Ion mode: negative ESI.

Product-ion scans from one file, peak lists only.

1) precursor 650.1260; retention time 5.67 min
126.9052 100
189.0431 4
234.0772 3
410.1614 13
454.1508 16
581.0554 5
650.1267 31

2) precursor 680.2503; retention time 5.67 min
175.0276 100
176.0353 45
202.0788 33
297.1135 38
435.1457 41
557.2062 38
611.1816 58
680.2510 46

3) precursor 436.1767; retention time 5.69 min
96.9602 31
175.0273 44
176.0353 30
189.0428 59
190.0510 65
202.0788 25
255.0530 22
284.0571 24
312.0520 22
367.1018 100

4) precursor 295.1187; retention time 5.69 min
295.1187 100

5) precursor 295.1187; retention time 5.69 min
277.1083 32
295.1190 100

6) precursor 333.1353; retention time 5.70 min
333.1353 100

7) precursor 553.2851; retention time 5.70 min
553.2851 100

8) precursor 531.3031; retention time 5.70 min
531.3032 100

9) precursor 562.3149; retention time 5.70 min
562.3148 100

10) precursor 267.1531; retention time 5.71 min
265.1480 100

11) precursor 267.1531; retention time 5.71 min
96.9601 20
98.9562 100
98.9643 19
202.0788 29

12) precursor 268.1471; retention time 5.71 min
265.1480 100
266.1512 13
